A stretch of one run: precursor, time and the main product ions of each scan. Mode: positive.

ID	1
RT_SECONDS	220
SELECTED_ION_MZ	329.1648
Peak m/z, Relative
105.068, 30
109.066, 30
125.064, 30
140.155, 30
163.077, 31
174.106, 41
181.116, 38
189.030, 33
195.098, 39
200.081, 30
205.093, 35
216.943, 30
248.110, 34
253.142, 42
271.164, 33
298.234, 32
300.176, 31
327.160, 100
END

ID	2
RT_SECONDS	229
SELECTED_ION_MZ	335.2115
Peak m/z, Relative
113.061, 12
121.102, 17
129.077, 9
137.068, 9
138.070, 11
159.081, 16
208.076, 14
210.188, 9
254.994, 9
255.179, 15
273.185, 10
286.179, 9
297.179, 17
298.209, 10
299.195, 12
313.182, 11
333.165, 15
333.202, 100
END

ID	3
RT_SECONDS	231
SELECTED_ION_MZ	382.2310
Peak m/z, Relative
148.068, 28
161.095, 30
173.096, 24
175.116, 22
177.083, 27
245.138, 23
260.200, 31
280.162, 26
288.233, 30
305.141, 49
318.241, 100
319.244, 42
323.198, 35
330.155, 24
362.172, 35
379.187, 33
379.252, 28
380.232, 58
END

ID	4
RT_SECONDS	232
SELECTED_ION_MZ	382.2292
Peak m/z, Relative
109.104, 23
190.099, 21
192.157, 19
251.133, 24
280.183, 20
281.132, 23
288.227, 21
303.141, 21
318.240, 100
319.153, 20
319.240, 26
323.198, 30
331.212, 28
363.256, 19
369.209, 19
379.190, 29
380.187, 27
380.244, 62
END

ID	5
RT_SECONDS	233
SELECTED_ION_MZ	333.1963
Peak m/z, Relative
110.068, 13
122.092, 10
129.014, 10
131.084, 11
149.096, 11
185.137, 10
197.098, 10
208.099, 11
211.151, 13
234.127, 10
244.104, 11
252.883, 10
291.083, 12
295.163, 23
297.132, 10
315.192, 22
331.187, 32
333.201, 100
END

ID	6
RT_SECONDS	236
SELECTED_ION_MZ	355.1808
Peak m/z, Relative
109.100, 41
119.091, 34
145.101, 36
155.087, 39
193.160, 32
225.138, 33
235.117, 33
255.106, 31
269.157, 33
287.029, 32
289.190, 58
295.167, 100
296.167, 68
312.176, 31
318.009, 32
321.247, 33
337.186, 45
339.205, 45
END

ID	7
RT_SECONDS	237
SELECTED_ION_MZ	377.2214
Peak m/z, Relative
123.068, 52
183.101, 48
185.040, 51
186.924, 51
201.127, 48
211.128, 64
215.155, 55
229.125, 52
239.083, 69
249.114, 50
256.131, 65
257.110, 51
257.167, 48
271.954, 74
297.142, 48
304.217, 50
327.060, 53
375.216, 100
END

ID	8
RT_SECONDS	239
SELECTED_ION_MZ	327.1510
Peak m/z, Relative
100.086, 47
109.101, 44
121.065, 45
140.992, 46
145.062, 71
171.101, 43
184.170, 44
189.087, 45
206.111, 43
211.148, 42
233.025, 43
234.154, 47
249.145, 61
285.268, 44
294.279, 100
297.154, 66
325.159, 79
325.235, 59
END

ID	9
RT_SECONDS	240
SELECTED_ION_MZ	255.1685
Peak m/z, Relative
105.069, 48
121.099, 90
130.083, 44
135.080, 78
135.115, 71
145.098, 60
153.036, 43
174.079, 45
174.137, 57
197.131, 67
203.084, 52
211.147, 100
212.153, 42
213.124, 48
213.163, 69
214.108, 42
229.053, 44
239.177, 54
END

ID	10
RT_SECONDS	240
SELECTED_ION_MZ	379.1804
Peak m/z, Relative
128.066, 17
158.048, 16
173.072, 18
191.066, 15
209.131, 19
220.932, 16
239.150, 20
245.162, 17
252.088, 19
259.135, 16
286.981, 20
317.054, 20
321.142, 32
341.152, 17
349.250, 19
355.174, 17
367.657, 20
377.229, 100
END

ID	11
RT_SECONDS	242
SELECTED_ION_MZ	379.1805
Peak m/z, Relative
115.053, 8
119.086, 13
135.961, 8
155.109, 8
183.071, 9
190.126, 8
223.130, 8
264.217, 8
285.157, 8
295.160, 8
295.200, 8
321.143, 19
331.191, 9
349.241, 10
350.255, 13
376.254, 12
377.154, 12
377.228, 100
END

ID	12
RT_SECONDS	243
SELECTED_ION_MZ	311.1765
Peak m/z, Relative
97.103, 20
136.017, 22
137.019, 83
173.051, 19
176.937, 19
221.152, 59
239.159, 23
240.050, 20
253.151, 21
263.157, 29
277.101, 20
277.179, 24
279.156, 40
286.098, 23
288.183, 22
297.103, 23
309.126, 22
309.240, 100
END

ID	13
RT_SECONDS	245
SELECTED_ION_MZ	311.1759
Peak m/z, Relative
137.021, 61
140.985, 23
143.141, 22
151.040, 28
169.074, 20
205.122, 22
221.152, 100
222.154, 44
235.162, 32
239.163, 32
255.188, 21
262.152, 29
263.161, 53
264.165, 22
277.178, 55
280.257, 25
309.135, 41
309.243, 35
END

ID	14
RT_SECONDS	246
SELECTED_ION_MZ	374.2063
Peak m/z, Relative
109.070, 35
129.086, 36
140.986, 51
146.117, 35
158.999, 62
179.140, 35
191.066, 100
203.136, 36
212.176, 37
231.094, 44
241.103, 35
249.100, 38
253.183, 44
275.246, 36
295.186, 88
302.161, 37
363.168, 35
371.242, 47
END

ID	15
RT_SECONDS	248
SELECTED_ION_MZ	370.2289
Peak m/z, Relative
109.103, 38
225.094, 40
235.138, 41
246.136, 52
253.151, 73
275.206, 45
277.112, 52
287.167, 38
290.198, 44
295.142, 43
295.186, 100
303.995, 48
314.135, 40
333.135, 45
337.245, 46
347.212, 50
353.920, 38
354.205, 44
END

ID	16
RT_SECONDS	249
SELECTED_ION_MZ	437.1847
Peak m/z, Relative
169.100, 38
171.140, 37
239.121, 37
255.123, 54
272.104, 37
311.143, 54
311.177, 36
312.109, 38
330.654, 35
351.174, 58
357.216, 54
391.203, 40
403.263, 52
406.191, 37
419.239, 51
420.306, 35
435.216, 38
435.278, 100
END

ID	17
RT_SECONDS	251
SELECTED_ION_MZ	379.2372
Peak m/z, Relative
110.107, 42
129.068, 39
165.122, 46
181.030, 38
195.031, 38
213.043, 44
217.036, 38
228.150, 51
242.087, 41
255.312, 44
263.196, 41
299.186, 52
303.155, 38
309.246, 41
313.131, 38
317.228, 41
377.225, 100
377.330, 38
END

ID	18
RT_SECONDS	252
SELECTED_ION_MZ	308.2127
Peak m/z, Relative
137.021, 100
144.052, 32
145.100, 44
161.032, 32
178.076, 41
191.181, 33
194.082, 33
221.155, 84
227.135, 38
228.129, 39
244.194, 36
253.186, 34
263.202, 32
267.193, 47
278.213, 66
279.159, 48
293.176, 35
295.122, 38
END

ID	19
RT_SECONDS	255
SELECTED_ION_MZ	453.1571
Peak m/z, Relative
155.077, 51
216.175, 50
273.140, 63
285.137, 61
298.113, 52
305.141, 51
325.147, 58
331.056, 52
354.182, 52
362.005, 69
372.974, 51
389.108, 67
411.252, 51
419.233, 61
450.262, 60
450.356, 82
451.250, 100
451.357, 55
END

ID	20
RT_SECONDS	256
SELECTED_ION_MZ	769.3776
Peak m/z, Relative
175.066, 2
191.146, 3
271.127, 3
290.085, 2
296.172, 3
311.180, 3
349.206, 3
355.186, 16
356.193, 3
357.189, 4
437.194, 100
438.195, 29
439.205, 4
501.179, 3
545.545, 3
565.252, 3
767.215, 2
769.377, 3
END

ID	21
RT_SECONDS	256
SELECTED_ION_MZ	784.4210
Peak m/z, Relative
227.063, 3
273.147, 5
285.134, 5
339.159, 3
370.235, 37
371.183, 6
371.238, 14
373.234, 4
410.130, 4
437.194, 100
438.198, 27
440.684, 4
453.167, 14
454.169, 6
455.169, 3
495.292, 7
555.329, 5
574.978, 3
END

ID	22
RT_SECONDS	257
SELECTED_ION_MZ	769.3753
Peak m/z, Relative
196.120, 1
205.095, 1
249.152, 1
255.179, 2
273.145, 1
281.175, 1
297.140, 2
355.186, 23
355.249, 2
356.191, 5
363.134, 2
370.229, 2
437.121, 2
437.194, 100
437.291, 2
438.198, 24
439.201, 8
517.280, 2
END

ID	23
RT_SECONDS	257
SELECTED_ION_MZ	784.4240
Peak m/z, Relative
253.104, 5
273.139, 6
275.243, 5
285.138, 8
302.186, 6
370.234, 56
370.668, 5
371.239, 14
372.235, 5
415.213, 6
437.196, 100
438.196, 53
439.232, 6
453.165, 29
495.305, 7
496.314, 5
555.318, 7
773.724, 5
END

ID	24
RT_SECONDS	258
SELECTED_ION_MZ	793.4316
Peak m/z, Relative
153.096, 5
173.088, 5
273.140, 4
371.224, 4
378.233, 4
379.248, 21
380.247, 5
401.156, 4
408.190, 4
415.197, 4
437.195, 100
438.196, 29
439.195, 7
481.276, 5
492.002, 5
566.316, 5
635.787, 5
791.343, 6
END

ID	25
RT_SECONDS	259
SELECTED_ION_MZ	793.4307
Peak m/z, Relative
173.051, 6
273.160, 7
335.175, 6
365.048, 7
377.228, 6
379.246, 17
380.253, 8
381.186, 6
381.245, 6
401.214, 7
414.252, 7
437.191, 100
438.202, 13
479.255, 7
523.058, 6
573.279, 6
622.218, 7
653.986, 6
END

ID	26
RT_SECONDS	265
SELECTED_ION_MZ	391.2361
Peak m/z, Relative
109.068, 11
123.114, 12
136.075, 20
137.058, 60
154.087, 37
215.026, 10
236.205, 18
250.227, 12
255.204, 10
268.241, 10
310.171, 11
340.752, 10
342.249, 11
360.253, 100
361.260, 24
368.157, 11
375.245, 10
389.239, 16
END

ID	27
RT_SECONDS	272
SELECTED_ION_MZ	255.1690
Peak m/z, Relative
123.117, 14
133.097, 13
135.080, 38
157.099, 22
171.115, 19
185.134, 20
195.114, 19
197.132, 100
198.136, 15
211.148, 32
212.153, 23
213.163, 95
214.165, 17
222.138, 16
224.201, 23
237.162, 29
240.152, 13
253.167, 17
END

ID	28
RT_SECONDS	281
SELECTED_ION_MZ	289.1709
Peak m/z, Relative
125.041, 74
171.117, 67
175.107, 70
193.126, 78
202.167, 79
206.946, 67
217.197, 70
218.205, 70
226.113, 82
228.962, 71
229.994, 66
230.117, 100
245.128, 79
246.926, 69
255.074, 66
258.125, 70
271.169, 78
287.159, 99
END

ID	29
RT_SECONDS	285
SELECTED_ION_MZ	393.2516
Peak m/z, Relative
115.053, 66
119.076, 50
164.062, 59
170.152, 52
222.109, 59
231.896, 60
235.111, 60
291.073, 56
308.924, 60
333.654, 51
342.669, 70
344.683, 73
346.037, 52
356.230, 52
357.207, 55
373.239, 100
377.191, 52
391.241, 89
END

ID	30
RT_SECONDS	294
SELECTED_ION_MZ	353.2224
Peak m/z, Relative
93.076, 29
119.087, 19
127.075, 29
174.121, 28
202.028, 25
223.116, 23
233.135, 39
237.179, 19
239.049, 23
239.154, 23
251.129, 18
257.183, 18
271.088, 22
275.193, 44
297.176, 31
316.212, 19
321.247, 24
351.251, 100
END

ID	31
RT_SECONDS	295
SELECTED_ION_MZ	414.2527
Peak m/z, Relative
105.072, 49
119.089, 53
151.069, 48
158.061, 46
159.094, 48
177.097, 75
220.936, 46
223.033, 48
243.113, 46
269.710, 58
274.211, 64
317.204, 54
320.891, 51
365.794, 51
370.878, 65
372.947, 54
381.280, 54
412.219, 100
END

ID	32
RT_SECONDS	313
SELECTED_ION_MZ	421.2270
Peak m/z, Relative
143.075, 54
189.121, 42
208.209, 41
241.159, 43
281.145, 47
290.110, 42
294.131, 45
318.876, 48
359.193, 53
364.676, 42
368.048, 47
396.188, 46
400.490, 53
408.166, 49
409.184, 45
418.265, 100
419.226, 52
419.266, 43
END

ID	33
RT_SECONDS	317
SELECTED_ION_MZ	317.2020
Peak m/z, Relative
119.088, 19
123.079, 19
172.094, 17
174.060, 19
191.145, 18
207.831, 24
211.089, 23
223.149, 17
239.125, 19
268.899, 22
273.182, 17
275.153, 19
283.964, 18
293.133, 17
299.196, 100
300.201, 38
315.185, 26
315.223, 31
END

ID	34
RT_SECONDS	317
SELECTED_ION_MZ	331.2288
Peak m/z, Relative
145.100, 76
146.107, 54
159.113, 66
164.044, 50
175.118, 53
181.089, 57
189.161, 63
213.046, 50
232.797, 100
236.146, 56
246.185, 60
256.123, 56
289.146, 59
292.942, 67
315.240, 90
317.153, 59
326.112, 67
329.168, 54
END

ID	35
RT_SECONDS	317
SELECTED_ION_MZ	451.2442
Peak m/z, Relative
122.113, 37
212.108, 34
244.137, 39
277.183, 33
278.214, 100
320.213, 60
337.100, 34
341.247, 35
365.237, 41
378.164, 41
385.859, 43
396.162, 42
405.114, 38
407.228, 46
409.236, 36
412.874, 34
448.314, 38
449.279, 43
END

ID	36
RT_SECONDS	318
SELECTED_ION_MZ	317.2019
Peak m/z, Relative
105.070, 19
135.051, 31
137.096, 19
187.151, 20
222.109, 20
229.158, 18
235.929, 24
248.150, 21
256.082, 21
270.924, 18
278.212, 19
279.226, 18
288.166, 18
299.196, 94
300.201, 27
315.152, 25
315.192, 37
315.227, 100
END

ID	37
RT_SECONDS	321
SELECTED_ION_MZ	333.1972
Peak m/z, Relative
97.103, 51
99.998, 44
127.110, 43
135.050, 37
181.105, 41
207.178, 40
215.096, 38
237.148, 39
254.140, 38
281.939, 46
282.919, 46
293.209, 44
294.143, 55
297.131, 39
306.853, 48
323.108, 52
331.188, 67
331.236, 100
END

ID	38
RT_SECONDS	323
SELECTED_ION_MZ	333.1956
Peak m/z, Relative
100.072, 59
149.097, 74
175.150, 68
179.174, 72
185.094, 85
190.140, 59
206.120, 65
211.142, 59
238.969, 65
242.914, 79
257.154, 62
275.127, 79
279.066, 60
289.184, 100
311.153, 68
331.178, 74
331.189, 82
331.233, 88
END

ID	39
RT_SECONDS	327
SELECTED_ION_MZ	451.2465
Peak m/z, Relative
91.054, 71
99.003, 63
109.101, 70
121.062, 63
127.054, 70
215.119, 66
225.204, 60
295.206, 76
313.168, 96
332.883, 76
352.190, 65
352.882, 60
371.882, 100
388.881, 81
391.217, 71
434.347, 70
448.251, 78
449.302, 70
END

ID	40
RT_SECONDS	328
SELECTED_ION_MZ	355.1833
Peak m/z, Relative
149.064, 72
159.118, 73
166.069, 75
169.022, 67
176.115, 64
181.126, 70
195.070, 67
261.177, 75
287.153, 70
292.211, 64
295.188, 62
299.124, 62
312.988, 72
325.181, 100
327.199, 61
336.269, 64
337.171, 64
353.265, 67
END

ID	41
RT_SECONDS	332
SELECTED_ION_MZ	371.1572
Peak m/z, Relative
121.065, 48
177.125, 42
195.103, 39
229.142, 50
230.117, 47
239.124, 60
267.081, 39
267.156, 47
269.183, 43
297.209, 40
333.384, 42
335.937, 41
341.155, 52
351.254, 56
352.260, 61
355.138, 40
369.265, 100
369.302, 65
END

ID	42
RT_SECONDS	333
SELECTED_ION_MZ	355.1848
Peak m/z, Relative
149.058, 5
261.183, 6
277.177, 3
292.201, 2
325.182, 100
326.183, 15
327.178, 5
END

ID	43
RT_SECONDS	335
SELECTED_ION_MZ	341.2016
Peak m/z, Relative
145.096, 21
167.115, 21
225.127, 24
247.894, 33
258.154, 24
277.176, 32
288.122, 29
292.953, 22
301.076, 25
301.225, 23
302.210, 22
323.198, 100
324.136, 24
324.207, 26
325.142, 22
325.276, 21
332.263, 23
339.208, 37
END

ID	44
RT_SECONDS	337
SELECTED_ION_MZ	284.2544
Peak m/z, Relative
107.083, 6
114.086, 5
128.068, 7
128.107, 5
140.106, 6
147.114, 6
200.089, 6
207.003, 7
207.166, 7
208.122, 6
223.133, 6
225.085, 5
241.279, 6
246.016, 8
252.232, 100
253.235, 6
254.251, 7
282.244, 7
END

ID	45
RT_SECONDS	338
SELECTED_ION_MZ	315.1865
Peak m/z, Relative
111.043, 90
119.913, 88
177.130, 72
198.101, 82
209.125, 74
211.139, 100
235.114, 82
248.847, 72
251.094, 76
269.147, 96
274.110, 92
277.086, 88
284.206, 82
286.135, 84
295.120, 72
308.868, 88
312.956, 74
313.171, 74
END

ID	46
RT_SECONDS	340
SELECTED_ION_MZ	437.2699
Peak m/z, Relative
105.070, 4
119.089, 4
167.097, 3
173.132, 3
306.240, 3
308.187, 3
312.936, 3
323.240, 4
333.171, 4
338.250, 3
356.181, 3
357.192, 4
358.174, 3
381.672, 4
398.977, 3
434.199, 4
435.272, 4
437.276, 100
END

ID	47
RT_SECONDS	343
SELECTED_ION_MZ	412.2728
Peak m/z, Relative
130.068, 6
132.045, 7
132.077, 8
138.099, 5
159.092, 11
160.076, 66
173.051, 6
177.100, 25
203.079, 7
207.112, 6
256.888, 5
317.863, 6
359.226, 6
363.676, 6
365.257, 9
383.269, 100
384.270, 12
392.334, 6
END

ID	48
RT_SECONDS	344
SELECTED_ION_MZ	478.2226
Peak m/z, Relative
179.110, 54
223.115, 52
232.160, 62
251.100, 55
264.072, 81
323.101, 57
365.862, 54
369.097, 54
377.268, 59
381.241, 54
393.190, 55
430.209, 53
438.339, 62
459.278, 100
461.223, 62
467.146, 66
476.213, 70
476.276, 75
END

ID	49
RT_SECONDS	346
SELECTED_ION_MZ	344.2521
Peak m/z, Relative
103.054, 15
104.060, 12
109.102, 15
111.080, 13
121.064, 100
134.111, 13
138.091, 45
149.135, 14
164.074, 17
189.167, 13
207.169, 18
214.160, 12
275.174, 13
277.210, 14
318.282, 13
329.002, 13
342.211, 29
342.237, 35
END

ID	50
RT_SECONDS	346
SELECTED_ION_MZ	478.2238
Peak m/z, Relative
164.072, 53
212.152, 66
212.985, 70
221.095, 70
224.002, 60
226.949, 53
250.045, 74
264.829, 56
278.129, 81
298.188, 62
352.147, 66
402.176, 66
411.278, 100
418.294, 56
429.161, 77
430.207, 89
433.116, 55
476.187, 60
END

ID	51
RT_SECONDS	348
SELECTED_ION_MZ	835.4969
Peak m/z, Relative
345.162, 8
382.206, 43
383.209, 17
398.264, 16
399.269, 10
400.217, 8
414.229, 69
415.234, 21
416.237, 11
417.274, 8
457.248, 9
458.257, 8
459.252, 15
460.236, 100
461.240, 39
462.241, 18
463.245, 8
480.219, 8
END

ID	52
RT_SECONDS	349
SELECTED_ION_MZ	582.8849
Peak m/z, Relative
83.039, 2
121.064, 6
121.102, 2
122.078, 2
192.102, 2
217.121, 3
224.199, 2
261.123, 2
297.093, 2
344.259, 10
382.206, 15
383.206, 6
395.257, 100
395.758, 46
396.259, 13
397.213, 2
397.248, 3
414.229, 7
END

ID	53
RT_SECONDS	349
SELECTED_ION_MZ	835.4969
Peak m/z, Relative
382.204, 57
383.205, 19
384.203, 6
398.267, 22
399.266, 17
400.217, 9
414.229, 61
415.235, 16
432.241, 7
433.245, 5
456.237, 6
460.236, 100
461.235, 30
462.221, 11
462.253, 13
463.244, 7
572.688, 5
835.508, 20
END

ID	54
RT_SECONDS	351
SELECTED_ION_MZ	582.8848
Peak m/z, Relative
121.064, 2
138.092, 2
344.258, 3
382.206, 7
383.207, 1
395.258, 100
395.759, 66
396.261, 14
396.761, 5
397.261, 2
400.213, 1
414.233, 4
415.237, 1
END

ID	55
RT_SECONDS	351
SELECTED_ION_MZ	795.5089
Peak m/z, Relative
147.068, 3
246.116, 2
368.153, 2
379.152, 3
395.752, 2
398.266, 18
399.272, 3
400.271, 2
406.285, 2
406.750, 3
407.747, 3
415.240, 3
417.226, 3
419.271, 5
420.249, 100
421.250, 28
422.252, 11
795.518, 7
END

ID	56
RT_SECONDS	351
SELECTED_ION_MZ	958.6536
Peak m/z, Relative
344.265, 4
395.258, 100
395.758, 43
396.259, 13
397.251, 3
397.762, 3
398.271, 2
414.225, 3
581.223, 3
582.895, 21
583.032, 2
583.397, 21
583.904, 5
584.400, 3
770.538, 8
771.031, 7
771.540, 5
772.034, 3
END

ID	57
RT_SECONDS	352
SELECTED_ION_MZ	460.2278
Peak m/z, Relative
177.023, 9
182.095, 9
194.048, 9
236.063, 18
245.119, 9
254.067, 14
344.709, 11
382.204, 70
383.208, 54
398.216, 9
400.209, 9
404.218, 10
413.770, 10
414.232, 100
415.241, 14
422.340, 9
450.242, 9
457.247, 12
END

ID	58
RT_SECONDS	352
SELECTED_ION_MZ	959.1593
Peak m/z, Relative
233.116, 8
311.125, 8
395.257, 100
395.758, 51
396.264, 19
398.266, 8
538.224, 7
550.192, 9
565.803, 8
582.250, 9
582.896, 34
583.397, 45
583.905, 27
584.893, 8
585.244, 8
585.409, 10
591.265, 8
771.040, 19
END

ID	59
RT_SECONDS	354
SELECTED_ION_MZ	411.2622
Peak m/z, Relative
156.041, 49
169.045, 48
227.120, 13
239.122, 21
268.168, 44
269.171, 12
279.120, 14
283.153, 28
297.161, 13
307.181, 16
309.169, 100
310.174, 19
315.189, 27
316.228, 11
381.255, 20
393.260, 35
405.764, 13
408.286, 14
END

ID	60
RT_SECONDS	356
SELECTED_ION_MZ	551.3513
Peak m/z, Relative
235.137, 4
251.132, 6
263.133, 88
264.137, 14
265.147, 4
269.141, 7
281.143, 73
282.145, 11
283.153, 7
295.158, 99
296.163, 17
299.151, 20
300.156, 4
313.169, 100
314.170, 24
331.179, 27
332.184, 5
519.338, 4
END

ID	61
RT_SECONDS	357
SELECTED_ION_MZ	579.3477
Peak m/z, Relative
189.163, 9
189.186, 9
199.089, 9
207.172, 9
279.194, 46
280.196, 20
281.196, 9
301.174, 100
301.220, 10
302.177, 14
319.220, 59
320.230, 20
321.132, 13
321.227, 22
334.164, 9
537.375, 13
557.378, 17
558.381, 10
END

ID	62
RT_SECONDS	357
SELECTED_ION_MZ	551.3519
Peak m/z, Relative
237.153, 3
251.130, 6
263.132, 76
264.135, 12
265.145, 3
269.142, 6
281.143, 58
282.146, 6
283.155, 6
295.158, 97
296.161, 16
299.153, 16
301.169, 3
313.168, 100
314.171, 14
317.162, 3
331.179, 23
332.182, 3
END

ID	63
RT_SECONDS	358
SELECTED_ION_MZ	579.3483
Peak m/z, Relative
192.058, 7
279.194, 35
280.196, 33
281.198, 8
291.090, 10
301.174, 100
302.175, 17
318.691, 8
319.224, 30
320.227, 34
321.129, 35
321.231, 8
322.135, 10
345.689, 9
548.358, 8
558.400, 8
562.334, 8
577.374, 12
END

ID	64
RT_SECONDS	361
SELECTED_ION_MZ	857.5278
Peak m/z, Relative
149.101, 1
300.882, 1
301.175, 100
302.179, 17
302.223, 1
303.177, 2
319.184, 2
331.154, 2
361.105, 2
398.262, 2
399.263, 2
478.232, 2
479.231, 2
480.235, 2
579.357, 12
580.360, 3
587.380, 2
605.364, 2
END

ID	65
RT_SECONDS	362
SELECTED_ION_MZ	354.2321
Peak m/z, Relative
105.066, 6
122.096, 6
147.112, 7
166.984, 7
175.026, 6
188.885, 6
201.127, 6
261.214, 6
265.205, 6
268.104, 6
275.196, 7
279.111, 7
279.193, 100
311.139, 6
313.172, 10
324.268, 8
329.139, 14
347.378, 6
END

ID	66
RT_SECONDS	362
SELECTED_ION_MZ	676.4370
Peak m/z, Relative
150.099, 3
223.148, 6
282.247, 3
291.222, 3
301.175, 100
301.225, 3
302.178, 14
303.180, 5
368.661, 4
397.253, 4
398.266, 28
399.269, 10
420.726, 3
421.211, 4
539.273, 4
668.299, 3
673.329, 4
674.382, 4
END

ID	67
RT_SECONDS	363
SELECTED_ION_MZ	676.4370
Peak m/z, Relative
123.079, 7
164.924, 10
235.074, 7
301.175, 100
302.177, 34
302.369, 7
313.157, 7
315.211, 8
373.152, 7
389.179, 7
398.267, 33
399.268, 13
417.206, 9
421.212, 7
437.260, 10
552.241, 9
608.782, 7
674.370, 7
END

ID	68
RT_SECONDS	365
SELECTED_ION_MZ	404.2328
Peak m/z, Relative
126.054, 5
148.040, 5
229.140, 5
235.120, 5
237.145, 5
263.234, 5
269.143, 5
272.206, 5
279.129, 6
279.191, 100
279.844, 5
280.193, 27
290.041, 5
317.173, 6
351.266, 6
354.290, 5
402.259, 10
402.298, 6
END

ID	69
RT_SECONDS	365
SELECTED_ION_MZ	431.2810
Peak m/z, Relative
95.082, 6
123.114, 8
130.067, 11
136.076, 15
148.075, 25
158.059, 16
224.201, 10
236.199, 8
265.102, 9
278.213, 28
295.158, 6
371.267, 36
372.270, 15
381.252, 8
399.263, 100
400.269, 21
401.261, 8
403.293, 9
END

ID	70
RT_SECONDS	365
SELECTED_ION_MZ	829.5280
Peak m/z, Relative
195.034, 4
198.053, 4
301.176, 28
338.203, 3
377.229, 3
399.273, 5
423.269, 4
453.271, 41
454.273, 12
552.362, 3
573.346, 100
574.346, 21
574.481, 3
575.347, 8
576.350, 6
579.360, 13
591.348, 4
829.539, 6
END

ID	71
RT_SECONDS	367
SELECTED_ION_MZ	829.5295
Peak m/z, Relative
198.058, 7
264.149, 9
301.171, 25
344.132, 7
398.273, 18
399.272, 8
410.089, 8
437.283, 7
453.270, 100
454.275, 35
455.275, 18
456.268, 9
460.279, 8
557.284, 7
573.344, 73
574.341, 28
575.354, 14
579.368, 13
END

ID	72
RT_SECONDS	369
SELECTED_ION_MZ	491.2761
Peak m/z, Relative
171.072, 41
213.031, 41
227.138, 43
235.125, 99
244.128, 100
264.133, 42
279.194, 57
280.201, 54
282.270, 41
323.118, 46
347.217, 74
347.679, 56
363.146, 45
426.267, 41
434.289, 49
446.287, 46
460.253, 46
489.253, 96
END

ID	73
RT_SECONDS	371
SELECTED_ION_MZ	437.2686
Peak m/z, Relative
145.109, 28
157.041, 29
180.064, 49
217.068, 33
255.126, 28
279.192, 85
281.143, 35
293.123, 39
295.160, 44
301.175, 84
307.149, 100
313.166, 39
318.698, 29
363.699, 29
417.276, 34
432.420, 28
434.265, 36
435.272, 74
END

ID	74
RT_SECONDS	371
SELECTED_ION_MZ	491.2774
Peak m/z, Relative
98.037, 58
109.103, 59
189.161, 58
203.104, 59
237.131, 72
243.134, 65
279.146, 72
279.199, 91
321.100, 59
323.126, 74
324.175, 81
345.167, 58
368.096, 90
371.215, 62
376.232, 65
393.091, 58
397.294, 68
489.280, 100
END

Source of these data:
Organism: Cyanobacteria
Mass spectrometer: maXis
Study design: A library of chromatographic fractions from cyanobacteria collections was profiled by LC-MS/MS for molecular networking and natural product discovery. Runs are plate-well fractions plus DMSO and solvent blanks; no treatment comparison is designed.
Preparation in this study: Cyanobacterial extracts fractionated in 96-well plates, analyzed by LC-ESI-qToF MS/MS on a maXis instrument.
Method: LC-ESI-qToF MS/MS, maXis
Project: Cyanobacteria
MassIVE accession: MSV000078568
